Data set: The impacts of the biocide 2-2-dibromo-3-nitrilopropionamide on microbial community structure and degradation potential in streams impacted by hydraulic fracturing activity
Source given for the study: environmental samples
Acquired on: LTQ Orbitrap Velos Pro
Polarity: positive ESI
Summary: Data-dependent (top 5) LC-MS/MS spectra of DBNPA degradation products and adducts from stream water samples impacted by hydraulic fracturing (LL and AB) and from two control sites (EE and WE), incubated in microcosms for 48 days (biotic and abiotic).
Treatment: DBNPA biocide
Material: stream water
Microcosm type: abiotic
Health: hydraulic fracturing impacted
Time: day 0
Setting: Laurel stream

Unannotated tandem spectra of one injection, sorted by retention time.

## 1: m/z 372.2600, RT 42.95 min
172.112 2
210.149 3
227.175 5
228.159 2
228.175 10
241.155 2
244.202 3
245.186 5
245.201 9
255.170 1
336.228 7
337.212 60
338.216 9
354.239 80
354.265 1
355.226 65
355.235 64
372.264 100

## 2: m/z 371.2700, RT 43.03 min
227.176 3
240.123 2
244.202 11
336.228 7
337.212 24
352.072 2
353.074 2
353.208 2
353.255 6
354.239 100
355.238 5

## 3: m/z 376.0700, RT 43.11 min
245.201 5
246.205 1
305.008 1
323.018 16
341.029 100
357.248 2
358.248 7
359.040 60

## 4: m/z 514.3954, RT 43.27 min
242.139 23
260.197 31
354.239 41
355.223 34
370.234 51
371.237 27
371.302 89
372.306 51
451.328 43
452.332 41
486.365 28
487.369 29
496.349 100
497.299 73
497.329 86
497.357 75
498.282 47
498.338 58

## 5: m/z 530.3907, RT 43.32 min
316.222 5
377.113 5
412.281 4
422.171 61
426.257 5
427.263 7
441.316 5
483.356 4
484.321 20
485.007 18
485.182 8
485.332 16
486.074 7
494.342 11
511.349 52
512.352 100
513.298 4
513.323 4

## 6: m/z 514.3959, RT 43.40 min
255.170 8
260.197 21
338.216 4
352.223 6
353.207 14
354.239 3
370.233 34
371.301 66
451.328 42
469.338 7
470.342 4
479.318 4
486.365 28
495.320 8
496.067 11
496.262 5
496.349 100
497.332 54

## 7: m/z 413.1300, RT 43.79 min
368.077 100
377.113 4
395.066 20
395.124 21

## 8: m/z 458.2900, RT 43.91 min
196.133 4
210.149 4
231.170 3
245.186 7
323.197 34
337.212 35
341.207 27
344.254 4
354.239 3
355.223 30
413.134 4
422.265 39
423.305 3
439.328 19
440.124 6
440.276 100
440.332 30
441.315 10

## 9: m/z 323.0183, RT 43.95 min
196.133 5
213.160 2
223.039 1
251.034 11
295.024 14
304.024 37
305.028 5
305.185 1
323.018 100

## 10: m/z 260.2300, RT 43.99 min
100.076 2
114.091 30
115.095 6
128.071 3
129.074 3
200.107 1
214.159 1
215.000 2
224.128 6
225.132 4
228.032 2
228.123 2
233.011 1
242.115 2
242.139 100
242.153 13
242.182 1
243.142 75

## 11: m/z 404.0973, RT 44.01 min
128.154 3
128.854 3
148.861 3
255.172 4
266.823 3
307.202 63
341.157 3
351.193 4
359.059 28
385.082 81
385.230 6
385.961 4
386.084 78
386.197 3
386.237 100
386.280 9
387.228 5
404.099 3

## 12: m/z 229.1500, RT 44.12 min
84.081 13
100.112 5
101.115 3
108.044 16
128.071 18
151.039 7
160.133 3
168.102 17
184.133 28
194.118 7
209.165 18
210.168 13
211.116 2
211.144 19
211.172 69
212.083 2
212.128 100
212.980 2

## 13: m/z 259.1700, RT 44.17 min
111.044 1
114.091 23
128.071 9
132.102 1
214.144 2
224.128 6
241.155 13
242.139 100

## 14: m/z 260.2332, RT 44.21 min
114.091 20
115.095 14
148.123 5
185.201 10
198.177 29
210.149 14
216.123 6
225.131 7
226.107 8
227.176 4
228.159 7
239.211 4
243.121 5
243.142 100
244.118 19
244.144 39
247.209 30
252.203 4

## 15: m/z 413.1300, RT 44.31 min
368.077 100
377.113 3
395.066 20
395.124 18
413.126 1

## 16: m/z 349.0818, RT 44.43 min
303.040 30
306.040 2
321.051 100
331.071 24
349.082 58

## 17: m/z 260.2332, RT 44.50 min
100.076 2
114.091 32
115.095 8
128.071 4
129.074 4
200.107 1
215.002 1
224.128 5
225.131 4
228.032 1
228.123 5
242.115 2
242.139 100
242.159 9
242.197 2
243.142 93

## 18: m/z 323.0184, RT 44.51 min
175.002 1
196.133 2
223.039 1
251.034 11
295.024 15
304.024 39
305.028 6
323.018 100

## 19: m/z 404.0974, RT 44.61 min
207.149 1
245.186 25
246.189 24
326.216 2
353.207 1
354.211 5
359.059 4
368.226 1
371.235 2
372.222 3
385.082 17
385.233 30
385.961 4
386.073 12
386.082 13
386.197 2
386.237 100
387.056 1

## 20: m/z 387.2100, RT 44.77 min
114.091 2
128.107 2
145.134 1
224.128 2
227.175 2
242.139 15
255.170 100
256.174 5
283.202 1
358.270 15
359.274 1
368.254 28
369.202 1
369.258 2

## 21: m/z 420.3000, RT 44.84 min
224.128 15
241.155 9
242.158 16
305.185 10
307.201 37
334.117 12
337.213 9
348.135 81
349.137 11
361.143 14
384.133 10
402.081 16
402.145 100
402.195 51
402.276 49
403.094 11
403.145 16
411.298 15

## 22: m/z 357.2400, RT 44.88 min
114.091 7
209.164 1
210.149 1
224.128 3
226.144 27
227.175 2
240.123 1
240.160 3
242.139 86
322.035 4
337.212 10
338.216 8
339.187 3
339.217 100
339.234 27
339.280 1
348.239 6
348.731 7

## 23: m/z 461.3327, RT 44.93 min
159.204 2
183.915 2
230.921 2
350.070 3
362.206 7
373.233 100
416.258 23
417.070 3
437.978 2
438.748 4
443.051 12
443.088 3
443.135 5
443.219 6
443.248 3
443.301 6
444.047 2
444.251 4

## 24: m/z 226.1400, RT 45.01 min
62.063 3
65.991 3
66.012 3
71.889 3
95.099 3
100.085 3
100.112 15
102.950 3
135.106 3
155.062 3
202.074 4
209.165 100
210.149 7

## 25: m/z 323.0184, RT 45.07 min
175.002 1
196.133 2
223.039 1
251.034 10
295.024 13
304.024 49
305.027 7
305.186 1
323.019 100

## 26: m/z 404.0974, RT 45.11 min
155.030 5
240.113 5
245.186 15
246.190 14
276.215 12
337.214 5
359.059 38
362.828 4
385.082 73
385.233 55
385.961 24
386.084 56
386.132 7
386.198 8
386.236 100
386.253 70
387.254 9
393.310 6

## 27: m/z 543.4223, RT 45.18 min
210.149 2
312.228 6
312.266 1
330.239 16
330.275 14
337.212 7
355.222 3
422.265 10
422.301 9
440.275 12
440.312 29
482.369 1
483.352 2
507.354 8
525.236 2
525.257 2
525.364 100
526.308 1

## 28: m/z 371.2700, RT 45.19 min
209.165 1
226.144 2
227.175 4
240.123 1
242.139 2
244.202 12
255.170 7
256.174 7
336.228 9
337.212 34
352.260 1
353.207 5
353.253 5
354.238 100

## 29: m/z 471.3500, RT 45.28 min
209.165 4
210.149 8
227.176 4
228.160 3
244.202 22
336.228 10
337.212 23
344.291 19
354.239 30
355.227 3
355.241 4
356.245 3
436.317 50
453.310 2
453.344 23
454.327 100
455.331 7
471.354 44

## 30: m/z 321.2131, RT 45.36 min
249.018 1
303.040 22
304.024 100

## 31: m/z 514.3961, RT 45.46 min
244.202 43
245.205 20
337.213 9
338.215 6
355.241 8
370.232 10
371.301 14
425.063 9
426.144 10
451.326 8
468.058 7
469.052 11
469.309 10
496.064 46
496.262 22
496.348 100
497.327 14
497.354 39

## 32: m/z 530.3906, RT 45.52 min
337.213 14
355.221 10
368.073 7
422.173 38
451.328 18
484.322 11
485.009 67
485.148 8
485.185 43
485.334 51
486.077 26
494.285 11
511.352 16
512.106 8
512.272 7
512.296 40
512.353 100
513.073 7

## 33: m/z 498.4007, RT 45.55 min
240.172 10
241.156 20
242.140 22
258.182 16
259.166 7
337.214 10
354.240 38
355.225 11
355.241 8
368.219 7
371.267 11
372.251 21
464.278 12
471.376 6
481.304 100
481.361 15
482.288 55
482.344 55

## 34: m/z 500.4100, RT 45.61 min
241.155 16
242.139 18
242.158 11
243.142 13
258.181 12
259.185 9
337.212 10
338.215 10
354.238 13
355.226 16
355.242 21
372.253 10
373.253 14
383.237 8
465.279 8
482.308 100
483.289 61
483.344 23

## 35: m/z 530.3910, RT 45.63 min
224.128 5
241.154 4
307.200 3
351.191 4
354.238 3
368.218 3
372.249 3
386.229 4
452.331 4
477.270 4
486.336 4
487.312 8
495.281 13
496.066 3
497.297 13
513.292 100
513.353 3
514.276 9

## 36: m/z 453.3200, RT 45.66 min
209.166 13
210.150 4
226.193 7
326.283 2
335.246 1
336.230 16
343.309 2
417.325 4
435.336 100
436.340 9

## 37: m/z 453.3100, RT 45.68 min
209.165 14
210.149 5
226.192 8
228.160 1
326.281 2
335.245 1
336.229 16
343.307 2
417.323 4
435.334 100
436.337 13

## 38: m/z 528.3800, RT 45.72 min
145.035 6
146.933 6
179.814 7
228.773 6
277.076 6
335.745 6
354.240 12
400.261 6
437.657 6
449.313 52
451.328 35
455.351 22
465.305 11
467.323 11
469.338 13
478.702 6
483.318 100
510.367 12

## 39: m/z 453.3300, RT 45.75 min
209.166 12
210.150 3
226.193 6
326.282 1
335.246 1
336.230 12
343.309 2
417.325 3
435.335 100

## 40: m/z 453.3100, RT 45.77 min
209.165 10
210.149 3
226.192 4
326.281 1
336.229 11
343.307 2
417.323 3
435.334 100

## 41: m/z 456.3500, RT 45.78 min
209.165 21
210.149 4
210.168 27
211.152 5
211.172 12
226.192 5
227.195 7
228.199 3
336.228 3
337.232 11
338.235 19
339.236 4
419.329 6
435.333 5
436.337 7
437.340 100
438.342 43
456.353 65

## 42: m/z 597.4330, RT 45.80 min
210.151 4
244.204 5
336.231 9
337.215 15
354.241 18
435.336 2
436.321 3
452.363 3
453.347 10
454.330 2
470.374 25
471.377 2
562.401 18
563.384 11
579.428 23
580.411 100
581.415 14
597.438 23

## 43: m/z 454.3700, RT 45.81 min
209.166 19
210.150 6
226.193 9
228.161 1
326.283 2
335.247 2
336.231 18
337.234 1
343.309 3
417.326 4
435.336 100
436.340 26

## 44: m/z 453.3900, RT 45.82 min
209.165 12
210.149 3
226.192 5
326.281 1
336.229 11
343.307 1
417.323 3
435.333 100

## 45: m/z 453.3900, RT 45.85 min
209.166 11
210.150 3
226.193 5
326.282 1
336.230 11
343.309 2
417.325 3
435.335 100

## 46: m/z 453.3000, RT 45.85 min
209.166 12
210.150 3
226.193 6
326.282 1
336.230 12
343.309 2
417.325 3
435.336 100

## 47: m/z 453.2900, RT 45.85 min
209.166 12
210.150 3
226.193 6
326.282 1
335.247 1
336.230 13
343.309 2
417.325 3
435.336 100

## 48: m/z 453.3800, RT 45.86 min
209.166 11
210.150 3
226.193 5
326.282 1
336.230 11
343.309 2
417.325 3
435.336 100

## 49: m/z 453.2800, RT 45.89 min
209.166 12
210.150 4
226.193 6
326.282 1
335.246 1
336.230 14
343.309 2
417.325 4
435.335 100
436.340 1

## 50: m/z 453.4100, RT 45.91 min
209.165 11
210.149 3
226.192 5
326.281 1
336.229 11
343.307 2
417.323 3
435.333 100

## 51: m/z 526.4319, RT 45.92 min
337.214 10
354.239 16
433.319 13
442.342 32
448.329 15
450.316 12
451.329 100
452.327 28
453.341 24
466.339 45
469.338 29
470.337 16
471.344 10
481.304 21
484.350 19
506.255 22
508.349 66
509.334 10

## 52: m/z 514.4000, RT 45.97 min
245.206 5
270.189 8
338.214 10
354.238 7
355.241 11
356.245 9
387.326 9
440.335 26
450.320 15
451.327 5
468.331 14
469.309 6
495.375 6
496.065 7
496.286 30
496.349 15
496.379 27
497.360 100

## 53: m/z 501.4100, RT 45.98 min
210.149 9
272.197 12
337.212 18
353.207 6
354.239 13
370.234 4
382.234 21
412.317 4
426.320 3
439.328 3
447.297 8
454.315 3
456.310 3
457.339 13
465.307 15
473.333 5
483.318 100
484.301 6

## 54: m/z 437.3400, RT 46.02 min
166.159 4
209.165 14
210.149 5
210.168 14
211.152 6
226.191 9
227.195 9
294.226 4
325.296 4
326.281 7
326.300 11
327.284 18
336.229 7
337.232 19
338.234 5
418.326 37
419.329 5
437.339 100

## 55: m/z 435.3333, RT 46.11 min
182.155 4
192.140 1
209.166 34
210.150 22
226.193 51
227.177 1
227.197 3
228.161 7
308.272 2
309.256 4
318.220 1
326.283 2
335.247 9
336.231 100
337.234 10
417.326 36
418.329 5
435.336 22

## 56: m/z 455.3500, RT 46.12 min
209.165 22
210.149 5
210.168 21
211.152 4
226.191 7
227.195 6
228.159 1
229.163 1
326.281 1
327.284 3
336.228 7
337.232 20
344.310 2
418.326 7
436.336 100
437.340 3
455.350 99

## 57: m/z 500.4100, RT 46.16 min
183.860 6
330.084 7
338.216 23
354.240 15
355.243 28
356.227 9
372.268 19
373.254 7
383.239 7
455.348 10
456.327 8
464.295 14
482.100 9
482.279 28
482.307 100
483.292 20
483.341 10
491.873 6

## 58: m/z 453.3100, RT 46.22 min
209.165 11
210.149 3
226.192 6
326.281 1
335.245 1
336.228 12
343.307 2
417.323 3
435.333 100

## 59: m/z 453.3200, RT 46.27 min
209.165 11
210.149 3
226.191 5
336.228 11
343.306 1
417.322 3
435.332 100

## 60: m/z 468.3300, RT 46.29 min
210.149 3
211.152 2
241.156 1
242.159 2
336.229 2
337.213 13
337.230 7
338.216 18
341.262 2
354.239 6
355.242 19
356.227 2
425.030 2
432.306 3
450.027 1
450.315 100
451.300 6
468.325 3

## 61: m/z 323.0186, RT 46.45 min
196.133 2
223.039 1
251.034 10
295.024 15
304.024 84
305.027 14
323.018 100

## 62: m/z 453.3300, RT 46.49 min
209.165 11
210.149 3
226.192 5
326.280 1
336.228 11
343.307 2
417.323 3
435.333 100

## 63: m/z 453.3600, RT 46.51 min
209.165 11
210.149 3
226.192 5
326.281 1
335.244 1
336.228 11
343.307 2
417.323 3
435.333 100

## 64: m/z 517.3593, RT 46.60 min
193.775 5
210.149 7
231.821 5
336.230 6
337.212 13
351.195 5
354.239 9
365.977 5
370.065 5
382.234 8
385.317 11
472.114 10
473.332 15
481.301 17
483.317 10
488.986 5
499.312 100
500.318 19

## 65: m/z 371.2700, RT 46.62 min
227.175 4
240.123 2
244.202 13
336.228 9
337.212 34
352.072 1
353.074 1
353.207 3
353.255 6
354.239 100

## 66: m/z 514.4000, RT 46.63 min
337.210 6
371.303 7
397.217 10
425.064 8
440.336 19
450.319 8
451.327 14
468.057 8
468.328 14
469.052 6
469.305 8
470.307 7
496.064 47
496.096 11
496.264 100
496.299 14
496.349 32
497.334 10

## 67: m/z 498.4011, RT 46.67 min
272.198 5
337.214 13
354.241 15
355.224 7
368.220 3
372.251 6
382.235 14
385.319 6
436.282 3
437.313 3
445.284 6
454.350 10
455.324 9
463.294 15
464.279 3
481.304 100
482.288 13
482.344 4

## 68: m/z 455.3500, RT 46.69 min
209.165 20
210.149 5
210.168 20
211.152 4
226.192 7
227.195 7
228.159 1
229.163 1
309.273 1
326.281 1
327.284 3
336.228 7
337.232 21
344.310 1
418.326 6
436.336 81
437.340 3
455.350 100

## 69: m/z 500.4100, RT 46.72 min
337.213 15
338.215 20
354.239 13
355.225 26
355.240 25
356.227 12
372.249 51
383.237 10
383.274 13
409.972 7
455.349 13
464.271 8
464.297 7
465.283 7
482.283 86
482.309 100
483.291 28
483.343 27

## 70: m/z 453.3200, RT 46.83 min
209.165 12
210.149 3
226.192 6
326.281 1
336.229 12
343.307 2
417.323 3
435.333 100

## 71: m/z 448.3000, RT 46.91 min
203.118 20
205.134 37
209.165 12
210.148 15
221.129 12
320.233 11
321.217 9
321.265 10
336.229 16
385.162 13
403.093 52
403.233 17
412.045 13
429.286 100
430.075 60
430.289 54
431.302 13
448.301 19

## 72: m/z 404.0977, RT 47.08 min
259.202 100
260.205 75
307.202 18
308.205 11
325.212 53
326.216 54
339.228 43
340.231 36
353.207 17
354.211 15
359.059 8
371.218 60
372.221 56
385.082 25
385.233 61
386.071 22
386.080 21
386.237 79

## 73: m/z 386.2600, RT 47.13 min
210.149 3
226.191 1
227.175 4
228.159 3
242.175 3
255.170 3
259.202 11
323.197 1
336.228 3
337.212 42
339.264 1
350.066 7
354.239 33
368.077 29
368.217 2
368.254 10
369.238 100
386.265 4

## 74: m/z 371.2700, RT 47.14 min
210.149 1
227.176 4
240.123 1
244.202 13
336.228 10
337.212 36
339.191 3
352.072 1
353.207 3
353.255 6
354.238 100
